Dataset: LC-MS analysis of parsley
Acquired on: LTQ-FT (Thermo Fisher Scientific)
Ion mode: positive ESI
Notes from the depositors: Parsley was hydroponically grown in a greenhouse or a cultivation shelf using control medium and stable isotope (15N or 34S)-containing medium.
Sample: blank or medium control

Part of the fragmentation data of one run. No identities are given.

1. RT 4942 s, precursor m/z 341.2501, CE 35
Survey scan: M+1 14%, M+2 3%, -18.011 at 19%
{"ms2": {"109.0892": 3,"121.0111": 4,"135.0246": 5,"147.0676": 3,"149.1570": 3,"160.9799": 3,"175.1244": 2,"217.1194": 3,"231.1020": 3,"247.3029": 6,"323.2777": 100,"324.3268": 54}}

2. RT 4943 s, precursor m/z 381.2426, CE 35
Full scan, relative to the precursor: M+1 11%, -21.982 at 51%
{"ms2": {"363.3063": 100,"364.3222": 33,"365.4008": 3}}

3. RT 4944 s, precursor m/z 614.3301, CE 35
{"ms2": {"229.2451": 20,"307.9246": 28,"332.3329": 15,"339.1826": 13,"367.1816": 15,"385.3271": 12,"465.3266": 15,"467.7158": 23,"482.9622": 13,"493.1557": 16,"507.2741": 23,"509.5381": 33,"520.8286": 17,"523.4164": 14,"524.8814": 16,"539.0502": 16,"541.6866": 15,"544.9698": 16,"547.7421": 17,"567.8101": 37,"573.0324": 19,"577.3662": 16,"578.0523": 37,"581.5373": 13,"593.9786": 25,"595.4678": 90,"596.4686": 100,"597.2328": 86}}

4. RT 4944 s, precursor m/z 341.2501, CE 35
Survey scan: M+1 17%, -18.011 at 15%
{"ms2": {"109.0737": 3,"121.0709": 5,"135.1506": 4,"147.0042": 3,"149.1058": 3,"161.1034": 4,"175.0392": 3,"217.1563": 4,"231.1150": 4,"247.2978": 7,"248.2939": 2,"305.2868": 2,"306.3061": 2,"323.2918": 100,"324.2991": 69}}

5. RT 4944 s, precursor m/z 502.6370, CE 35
{"ms2": {"195.1662": 9,"292.9542": 5,"319.2986": 5,"327.3386": 7,"351.2969": 5,"379.3192": 10,"415.4412": 6,"417.2993": 5,"424.9335": 5,"429.3024": 4,"430.3792": 8,"443.3074": 6,"445.6932": 9,"451.2930": 5,"455.9830": 8,"457.1860": 17,"460.0175": 5,"461.1555": 5,"462.0136": 6,"466.2483": 12,"467.3331": 12,"467.9779": 7,"471.3687": 8,"478.7230": 6,"484.1701": 50,"485.3919": 100,"486.3100": 7,"493.5335": 5}}

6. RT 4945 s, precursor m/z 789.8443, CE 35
{"ms2": {"237.0025": 9,"309.0994": 18,"412.4469": 17,"417.3876": 13,"452.6830": 8,"485.4243": 100,"501.4655": 17,"533.3782": 10,"540.4040": 12,"564.9261": 21,"567.8679": 14,"592.2105": 10,"659.1364": 22,"674.3279": 18,"690.0622": 10,"695.0636": 18,"703.8264": 11,"713.4662": 13,"726.3530": 24,"743.5237": 22,"751.5557": 60,"753.5915": 26,"754.3431": 11,"761.2353": 14,"762.4615": 22,"771.3348": 77,"772.4019": 65,"775.0312": 28}}

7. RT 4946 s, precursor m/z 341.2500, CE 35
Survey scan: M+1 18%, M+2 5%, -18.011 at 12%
{"ms2": {"109.0939": 3,"121.0776": 5,"135.0255": 5,"146.9721": 3,"149.0396": 4,"161.0327": 3,"175.1029": 3,"189.1238": 3,"217.0834": 4,"231.1138": 3,"245.0539": 2,"247.2071": 6,"248.3030": 3,"306.3704": 2,"323.2771": 100,"324.2674": 78}}

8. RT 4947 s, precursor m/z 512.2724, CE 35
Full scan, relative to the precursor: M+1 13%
{"ms2": {"195.2024": 12,"252.0988": 17,"271.2141": 13,"292.0630": 12,"312.0898": 27,"333.3358": 13,"337.3988": 27,"354.1824": 14,"371.2730": 15,"405.3657": 18,"411.3484": 14,"413.0814": 17,"440.3019": 12,"447.1685": 22,"448.3890": 28,"449.0990": 22,"451.4398": 26,"453.3604": 17,"467.4776": 15,"470.8628": 18,"473.8358": 18,"476.2202": 51,"477.5682": 32,"493.6032": 100,"494.3615": 91,"495.2156": 42,"500.2286": 12,"502.1766": 12}}

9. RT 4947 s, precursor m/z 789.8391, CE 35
{"ms2": {"256.2415": 16,"293.1841": 16,"313.0414": 14,"396.3942": 17,"419.8420": 19,"425.4805": 21,"478.4565": 15,"547.2556": 21,"575.6577": 13,"595.3101": 13,"624.1711": 29,"654.0912": 11,"674.6923": 14,"684.8773": 25,"701.3049": 38,"705.1148": 18,"710.6477": 13,"728.6339": 20,"729.7593": 16,"733.5547": 26,"743.9274": 34,"747.4211": 10,"758.1210": 41,"766.8711": 16,"770.8686": 36,"771.5063": 100,"772.5276": 52,"783.4562": 12}}

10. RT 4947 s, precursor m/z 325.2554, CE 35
{"ms2": {"94.9714": 2,"109.1082": 4,"117.0262": 2,"123.0551": 2,"135.0614": 4,"141.0263": 2,"149.0558": 2,"151.0245": 2,"157.1339": 3,"159.0395": 3,"165.0775": 2,"169.0542": 4,"171.1100": 4,"183.1349": 2,"185.0201": 3,"212.1380": 2,"213.0870": 4,"247.2897": 13,"249.2867": 2,"267.1043": 4,"268.1832": 26,"269.1796": 100,"297.2859": 3,"307.2083": 40}}

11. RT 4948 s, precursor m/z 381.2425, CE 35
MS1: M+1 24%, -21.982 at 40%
{"ms2": {"363.2422": 100}}

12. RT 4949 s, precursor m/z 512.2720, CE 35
{"ms2": {"185.2310": 15,"243.0990": 7,"254.9853": 8,"255.8039": 7,"261.8770": 6,"287.1667": 8,"294.9823": 9,"353.4316": 8,"366.1996": 11,"384.1573": 6,"385.2709": 9,"385.9561": 12,"392.9999": 6,"397.4378": 7,"424.5057": 9,"452.0516": 12,"453.5176": 8,"461.0595": 6,"461.9080": 8,"466.0718": 7,"468.1964": 10,"470.9343": 23,"477.0522": 12,"480.3455": 10,"484.1761": 6,"493.7618": 100,"494.5652": 56,"497.2341": 9}}

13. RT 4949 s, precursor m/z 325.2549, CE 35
{"ms2": {"95.0603": 2,"108.9681": 5,"117.0410": 3,"121.0943": 3,"137.0756": 3,"143.0083": 3,"157.0024": 3,"159.0220": 2,"169.0010": 3,"171.0493": 4,"183.0263": 2,"185.1739": 4,"197.1838": 2,"211.1403": 2,"212.1275": 2,"213.1235": 4,"243.1214": 2,"247.2478": 13,"268.1972": 27,"269.1666": 100,"279.2282": 2,"283.1491": 3,"307.2101": 49}}

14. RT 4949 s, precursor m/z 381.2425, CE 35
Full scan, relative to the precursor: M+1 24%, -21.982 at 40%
{"ms2": {"323.3100": 3,"325.2445": 5,"340.9149": 2,"341.8514": 7,"347.2802": 3,"354.4272": 4,"364.2753": 20,"365.3571": 100,"367.2990": 2}}

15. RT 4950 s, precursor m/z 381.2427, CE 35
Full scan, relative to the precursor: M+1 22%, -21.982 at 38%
{"ms2": {"363.2289": 100,"371.6801": 2}}

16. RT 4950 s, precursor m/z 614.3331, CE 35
{"ms2": {"191.1414": 11,"215.2264": 6,"301.2366": 6,"305.3438": 6,"307.0910": 6,"312.7625": 9,"351.3911": 14,"357.3804": 6,"381.3351": 11,"387.2075": 11,"498.6526": 6,"510.4179": 21,"542.2030": 9,"553.2921": 8,"555.8621": 6,"557.0897": 6,"567.5826": 17,"568.2808": 8,"570.1227": 9,"572.4919": 11,"573.2065": 11,"576.6219": 10,"578.3895": 10,"586.6080": 7,"591.1867": 7,"595.5855": 56,"596.4633": 100,"597.3559": 30}}

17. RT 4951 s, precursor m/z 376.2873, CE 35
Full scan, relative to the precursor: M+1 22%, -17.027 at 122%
{"ms2": {"123.0950": 8,"145.0570": 6,"172.9729": 4,"200.9261": 5,"223.1579": 6,"226.0889": 5,"229.1224": 5,"262.2016": 16,"264.8376": 4,"270.8208": 7,"272.2314": 5,"275.1281": 5,"277.0578": 10,"302.9975": 5,"314.2641": 12,"318.1778": 11,"325.3623": 4,"328.6525": 11,"330.3931": 12,"334.4012": 7,"341.0334": 81,"349.1261": 6,"351.1358": 6,"355.9022": 8,"358.2614": 100,"359.0684": 73,"367.3765": 12,"370.6543": 4}}

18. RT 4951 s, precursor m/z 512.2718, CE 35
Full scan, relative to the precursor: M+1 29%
{"ms2": {"230.2490": 29,"258.2538": 31,"324.6541": 28,"325.3311": 35,"339.2661": 42,"340.3059": 29,"363.8646": 71,"396.4517": 33,"397.3939": 35,"403.3538": 30,"405.7850": 25,"409.8820": 25,"427.4583": 30,"438.0681": 36,"449.1946": 33,"452.3059": 29,"466.0815": 100,"467.3742": 33,"471.0497": 44,"472.2299": 32,"476.3727": 42,"484.3321": 61,"487.3148": 44,"488.1784": 31,"489.4988": 53,"491.1475": 84,"495.5888": 36,"503.6014": 32}}

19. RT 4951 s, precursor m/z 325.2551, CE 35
{"ms2": {"95.0500": 3,"109.0565": 4,"123.0154": 2,"129.0856": 2,"131.0730": 3,"135.0815": 3,"137.1410": 3,"143.1255": 3,"145.1058": 2,"157.0438": 5,"169.0603": 4,"171.1636": 5,"181.0633": 2,"183.0718": 4,"185.1198": 5,"208.9872": 3,"211.1270": 2,"213.1702": 3,"225.1679": 2,"247.2705": 21,"268.1747": 26,"269.1919": 100,"279.3231": 2,"297.1610": 3,"307.2701": 52}}

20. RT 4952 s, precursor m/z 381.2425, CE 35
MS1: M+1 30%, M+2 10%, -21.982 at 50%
{"ms2": {"362.2436": 6,"363.3698": 100}}

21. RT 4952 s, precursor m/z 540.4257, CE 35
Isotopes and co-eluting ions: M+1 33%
{"ms2": {"283.2475": 11,"340.3823": 100,"366.3087": 2,"522.0162": 4,"523.0444": 5}}

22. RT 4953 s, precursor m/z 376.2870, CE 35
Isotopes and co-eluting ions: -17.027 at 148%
{"ms2": {"127.0756": 7,"150.8161": 13,"191.1486": 8,"195.0576": 7,"219.1833": 15,"234.0797": 9,"234.9677": 16,"240.7463": 7,"244.9445": 8,"245.7955": 7,"249.1402": 14,"253.0939": 8,"274.2953": 22,"287.0447": 8,"293.2883": 6,"302.3055": 8,"305.2592": 11,"316.2404": 32,"331.4117": 8,"332.2153": 9,"334.9662": 25,"335.7531": 17,"341.1635": 50,"343.3322": 7,"348.7072": 8,"358.3574": 100,"359.1996": 79,"367.9156": 17}}

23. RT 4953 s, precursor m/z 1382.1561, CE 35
{"ms2": {"798.0317": 31,"911.8130": 12,"913.7819": 88,"1000.0227": 100,"1089.8672": 94,"1127.0022": 76,"1205.6459": 32,"1253.1389": 48,"1298.2502": 58,"1323.6976": 44}}

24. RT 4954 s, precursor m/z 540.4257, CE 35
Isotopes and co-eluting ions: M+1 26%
{"ms2": {"283.3311": 13,"340.3723": 100,"366.4414": 2,"522.3799": 2,"523.2936": 4}}

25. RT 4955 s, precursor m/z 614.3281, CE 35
{"ms2": {"181.2124": 9,"191.1700": 8,"224.9974": 11,"284.7938": 13,"310.6912": 7,"340.2081": 7,"414.7075": 10,"427.2285": 7,"441.2612": 18,"444.4615": 7,"525.6276": 7,"527.3683": 10,"539.3871": 7,"542.0943": 8,"551.3689": 15,"555.2718": 13,"567.4459": 18,"569.2229": 10,"577.5814": 19,"581.4422": 10,"582.4474": 11,"587.5555": 9,"589.9909": 9,"593.2119": 13,"595.4315": 46,"596.4078": 100,"597.3527": 9,"604.9323": 12}}

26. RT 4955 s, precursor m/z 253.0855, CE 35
{"ms2": {"95.0404": 3,"106.9568": 2,"119.1397": 4,"122.9159": 4,"124.0649": 3,"128.9645": 9,"141.0430": 2,"151.0999": 100,"152.1306": 4,"167.0166": 4,"169.1975": 7,"171.1977": 2,"175.0388": 5,"176.9340": 3,"179.0605": 8,"183.2239": 11,"189.1470": 3,"193.0401": 5,"195.1254": 3,"197.0686": 11,"209.0891": 3,"211.1858": 5,"211.9311": 6,"225.0748": 25,"234.0979": 5,"235.2415": 45,"237.1297": 4,"238.1907": 9}}

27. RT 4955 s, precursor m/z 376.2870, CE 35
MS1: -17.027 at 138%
{"ms2": {"123.0246": 15,"141.0125": 9,"149.9721": 10,"209.2680": 13,"239.0905": 11,"248.8139": 16,"250.0352": 11,"272.2919": 17,"280.3038": 15,"282.3482": 11,"292.9282": 11,"312.8306": 13,"313.9783": 45,"317.2960": 29,"318.3815": 11,"327.1761": 39,"329.1049": 9,"332.2729": 13,"333.9903": 10,"334.9127": 52,"340.1038": 19,"341.2296": 43,"352.0159": 30,"355.8819": 33,"358.3359": 100,"359.2753": 20,"364.7775": 10,"366.6852": 14}}

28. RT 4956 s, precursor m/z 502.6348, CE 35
{"ms2": {"183.1232": 6,"273.1440": 6,"274.8181": 7,"280.7477": 7,"297.0530": 6,"363.1728": 5,"369.7549": 5,"390.3845": 5,"396.3755": 5,"409.2578": 5,"438.8568": 5,"440.4158": 8,"443.2804": 7,"449.2813": 16,"452.4796": 6,"453.5559": 12,"457.0361": 12,"459.3695": 6,"460.4402": 19,"461.1285": 7,"465.7901": 16,"466.3975": 15,"467.2809": 7,"484.4126": 100,"485.4845": 26,"490.1488": 9,"499.3759": 10,"501.0003": 7}}

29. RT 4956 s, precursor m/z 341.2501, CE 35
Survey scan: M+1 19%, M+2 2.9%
{"ms2": {"109.0896": 2,"121.0657": 3,"134.9941": 4,"147.0313": 2,"149.1009": 3,"161.0890": 2,"217.0687": 2,"231.1899": 3,"247.2673": 7,"283.3516": 2,"305.3194": 3,"323.3352": 100}}

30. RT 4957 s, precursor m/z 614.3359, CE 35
{"ms2": {"221.2769": 10,"265.3142": 7,"287.0927": 11,"295.1149": 8,"307.6995": 7,"324.1390": 8,"325.4024": 11,"331.2676": 7,"359.1204": 6,"367.3991": 6,"382.9860": 7,"395.4304": 9,"428.8672": 7,"506.1509": 6,"521.3546": 14,"539.6876": 10,"543.9610": 7,"567.8924": 16,"568.5753": 8,"569.6482": 9,"573.0781": 6,"577.8315": 17,"586.2933": 8,"590.4203": 6,"591.7360": 14,"595.5594": 48,"596.5317": 100,"604.9774": 8}}

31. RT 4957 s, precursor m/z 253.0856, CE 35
{"ms2": {"81.0448": 4,"95.0347": 6,"102.9841": 6,"107.0129": 5,"109.1436": 6,"111.0022": 3,"119.0555": 3,"122.9949": 7,"128.9602": 10,"147.0376": 3,"151.0493": 100,"152.0135": 10,"167.0943": 4,"174.9220": 8,"177.1100": 5,"179.0869": 5,"182.0300": 6,"189.1350": 5,"194.2211": 3,"195.0721": 8,"197.0424": 8,"207.1147": 6,"211.2136": 13,"211.9241": 6,"217.2180": 8,"225.2587": 14,"235.0808": 59,"238.1355": 22}}

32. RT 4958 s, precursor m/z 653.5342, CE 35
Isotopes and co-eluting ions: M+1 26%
{"ms2": {"323.1833": 5,"401.4396": 3,"441.3347": 2,"481.5560": 3,"547.7950": 2,"565.5229": 4,"593.4069": 3,"599.5555": 3,"607.6271": 3,"621.5189": 2,"629.9937": 4,"634.9220": 30,"635.6666": 100,"636.5803": 3}}

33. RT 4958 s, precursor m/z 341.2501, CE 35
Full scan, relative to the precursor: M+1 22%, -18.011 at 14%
{"ms2": {"121.0695": 3,"135.1281": 5,"146.9679": 2,"149.1076": 3,"161.0610": 2,"163.1224": 2,"175.0703": 2,"217.1727": 3,"231.1791": 2,"245.1536": 2,"305.3623": 3,"323.2773": 100}}

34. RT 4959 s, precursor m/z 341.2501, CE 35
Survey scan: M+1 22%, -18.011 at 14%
{"ms2": {"109.1155": 2,"135.1114": 2,"149.1284": 2,"247.2805": 3,"248.2712": 2,"307.3076": 6,"324.3186": 59,"325.2713": 100}}

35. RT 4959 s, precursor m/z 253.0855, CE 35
{"ms2": {"81.0266": 4,"103.0748": 4,"105.0596": 3,"108.9483": 4,"119.0698": 2,"121.0790": 3,"122.9873": 4,"129.0718": 15,"137.1030": 3,"151.0062": 100,"152.1179": 5,"154.8302": 4,"165.1227": 4,"166.2159": 3,"167.1844": 5,"175.0903": 8,"176.9693": 4,"195.2322": 10,"197.0897": 4,"207.0177": 3,"209.2457": 3,"211.0929": 7,"217.0856": 6,"223.1874": 5,"225.1636": 16,"232.2032": 9,"235.1915": 43,"238.1234": 16}}

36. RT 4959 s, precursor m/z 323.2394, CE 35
{"ms2": {"104.9085": 7,"109.0281": 12,"119.0723": 8,"121.0599": 12,"133.0407": 8,"135.0205": 17,"143.0103": 9,"145.0494": 7,"149.0566": 16,"152.9801": 10,"163.0706": 14,"167.0760": 11,"168.9636": 11,"171.1510": 11,"183.1062": 18,"185.0511": 9,"197.0869": 11,"209.0328": 10,"223.1140": 10,"245.2907": 37,"249.1505": 7,"263.3050": 11,"267.2575": 8,"277.2519": 10,"279.2814": 7,"295.2429": 15,"305.3328": 100,"313.9904": 7}}

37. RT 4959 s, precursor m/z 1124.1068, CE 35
{"ms2": {"342.2062": 9,"440.3584": 8,"620.7709": 46,"746.8611": 36,"759.1619": 57,"772.8640": 8,"775.5864": 19,"786.2734": 70,"843.3773": 35,"879.2800": 18,"880.3378": 50,"969.8088": 20,"983.9996": 100,"992.2876": 11,"1064.9917": 50,"1066.0450": 26,"1077.5756": 31,"1083.3218": 91,"1085.4692": 31,"1087.7377": 21,"1088.6663": 15,"1096.6848": 17,"1105.4928": 7,"1106.1819": 45,"1110.7329": 17}}

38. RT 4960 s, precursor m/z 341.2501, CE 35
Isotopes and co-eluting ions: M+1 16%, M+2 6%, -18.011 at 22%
{"ms2": {"109.0329": 2,"121.0670": 4,"135.0550": 5,"149.0728": 3,"161.0914": 4,"187.1331": 2,"217.2101": 3,"231.1426": 2,"305.3261": 3,"323.2589": 100}}

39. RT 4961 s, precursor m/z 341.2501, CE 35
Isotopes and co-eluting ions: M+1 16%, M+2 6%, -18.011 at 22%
{"ms2": {"121.0280": 2,"135.1432": 3,"247.2747": 4,"307.3576": 5,"314.3893": 13,"315.3516": 3,"324.3224": 60,"325.2580": 100}}

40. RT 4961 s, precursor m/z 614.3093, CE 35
{"ms2": {"291.2527": 7,"292.9622": 6,"363.1786": 5,"381.4322": 7,"383.3468": 8,"411.8808": 6,"429.7335": 6,"441.2977": 9,"458.8804": 14,"461.5244": 7,"483.3470": 11,"524.3691": 6,"525.6470": 8,"553.3875": 8,"555.5336": 25,"565.5696": 9,"568.2640": 11,"570.3912": 6,"575.9378": 7,"578.3505": 6,"581.5618": 18,"586.4771": 12,"593.8845": 21,"595.6785": 100,"596.5015": 43,"597.7018": 10,"598.9872": 6,"604.4218": 5}}

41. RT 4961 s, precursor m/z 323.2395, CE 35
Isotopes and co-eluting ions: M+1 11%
{"ms2": {"95.0697": 9,"105.0122": 11,"106.9656": 10,"121.0696": 17,"135.0125": 17,"149.0521": 16,"157.0165": 11,"163.1503": 9,"167.1330": 8,"169.0485": 20,"171.1149": 14,"183.2088": 16,"184.9543": 8,"196.9656": 11,"199.1203": 10,"208.9372": 8,"211.1564": 8,"245.2619": 32,"247.2009": 41,"253.2249": 12,"263.2859": 8,"265.2118": 8,"267.2188": 14,"277.2861": 11,"281.1143": 11,"287.2527": 16,"295.3102": 10,"305.2305": 100}}

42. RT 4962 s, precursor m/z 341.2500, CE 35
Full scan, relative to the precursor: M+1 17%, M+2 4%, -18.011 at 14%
{"ms2": {"109.0297": 3,"121.0226": 3,"123.0932": 2,"134.9739": 2,"247.3091": 3,"307.2329": 7,"324.2752": 59,"325.3751": 100}}

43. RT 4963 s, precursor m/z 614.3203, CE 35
{"ms2": {"311.2854": 13,"325.4049": 9,"327.3180": 10,"335.7347": 14,"361.2963": 10,"371.3632": 16,"383.1946": 11,"464.7749": 10,"498.7363": 18,"509.8189": 22,"510.9133": 13,"512.5024": 11,"517.3651": 12,"539.3874": 19,"553.1828": 13,"554.2814": 14,"567.6708": 46,"569.8404": 35,"573.2724": 12,"578.1692": 12,"579.1184": 23,"582.6094": 9,"585.8204": 12,"586.7795": 16,"595.5878": 100,"596.4739": 84,"597.3723": 43,"599.0353": 12}}

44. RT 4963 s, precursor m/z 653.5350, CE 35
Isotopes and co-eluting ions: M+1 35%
{"ms2": {"255.0211": 2,"401.4789": 2,"457.3322": 2,"579.5674": 2,"599.4589": 5,"626.4528": 4,"634.5557": 16,"635.5734": 100,"636.5764": 3}}

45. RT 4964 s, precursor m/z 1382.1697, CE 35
{"ms2": {"724.8316": 14,"782.1489": 100,"1014.7544": 31,"1070.5077": 75,"1332.3262": 15,"1339.3328": 56}}

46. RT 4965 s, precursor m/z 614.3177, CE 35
{"ms2": {"287.0459": 12,"309.2941": 12,"333.2537": 12,"375.2488": 12,"457.5111": 10,"480.9308": 14,"483.4617": 11,"511.8719": 27,"515.6591": 12,"519.8387": 13,"529.2307": 11,"541.4543": 17,"544.6271": 11,"547.5916": 11,"558.2681": 12,"564.4425": 12,"566.3533": 12,"568.5485": 42,"569.5297": 12,"572.9863": 15,"578.1935": 15,"581.9171": 15,"587.2001": 10,"595.6255": 100,"596.4107": 89,"597.2811": 52,"599.3701": 21,"605.6569": 44}}

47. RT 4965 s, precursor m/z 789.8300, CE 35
{"ms2": {"265.7678": 34,"349.2403": 12,"354.0718": 11,"419.4047": 25,"472.7314": 17,"482.1934": 20,"495.7571": 17,"507.5079": 43,"519.0694": 18,"533.3818": 15,"543.4599": 26,"575.3187": 31,"639.7655": 10,"641.0615": 34,"673.5349": 14,"677.7308": 14,"698.2963": 48,"715.4048": 23,"725.3821": 37,"739.9781": 22,"743.1920": 11,"751.2692": 17,"753.0491": 18,"754.0898": 25,"771.0534": 51,"771.7825": 100,"772.5164": 85,"780.2269": 42}}

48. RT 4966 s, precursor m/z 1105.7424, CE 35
{"ms2": {"444.2612": 24,"447.7085": 16,"505.6718": 61,"563.6089": 71,"566.2927": 34,"596.4261": 22,"603.1727": 15,"617.6956": 15,"620.6902": 13,"627.7838": 14,"681.9749": 25,"683.5687": 10,"736.0519": 11,"739.6917": 11,"749.9731": 19,"795.3566": 16,"796.8652": 53,"798.0192": 29,"853.6665": 63,"931.2271": 48,"957.8616": 23,"972.1825": 13,"991.0963": 16,"1015.8176": 59,"1048.9508": 37,"1059.5471": 28,"1074.7133": 13,"1087.0613": 100}}

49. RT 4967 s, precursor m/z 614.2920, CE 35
{"ms2": {"194.1958": 8,"287.1891": 8,"327.0014": 16,"343.7533": 10,"371.6683": 7,"443.4209": 9,"481.2193": 8,"488.3614": 9,"511.7937": 11,"530.0692": 9,"533.2373": 8,"537.6276": 13,"545.6990": 8,"552.7571": 17,"553.6755": 10,"554.7524": 12,"560.5881": 8,"567.6453": 22,"568.4692": 18,"573.1589": 16,"577.4616": 14,"578.5560": 12,"582.5189": 19,"584.9109": 7,"595.5942": 74,"596.4181": 100,"597.2923": 19,"600.9445": 11}}

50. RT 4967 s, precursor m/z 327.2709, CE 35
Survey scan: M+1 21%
{"ms2": {"111.0353": 2,"128.9548": 5,"141.0137": 2,"143.1078": 4,"155.1707": 3,"169.0304": 2,"213.1243": 4,"214.0595": 4,"227.0938": 3,"228.1172": 4,"249.1538": 6,"250.1516": 4,"268.2379": 2,"286.2982": 2,"291.2566": 3,"292.2639": 5,"309.2452": 38,"310.2812": 100}}

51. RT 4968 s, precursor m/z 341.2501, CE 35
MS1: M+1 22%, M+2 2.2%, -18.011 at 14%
{"ms2": {"108.9956": 3,"121.0149": 4,"135.0508": 6,"146.9722": 4,"149.0985": 4,"160.9918": 4,"174.9834": 3,"203.1829": 2,"217.1744": 3,"231.1264": 3,"245.1521": 2,"247.2839": 7,"305.2760": 3,"323.2807": 100,"324.3027": 73}}
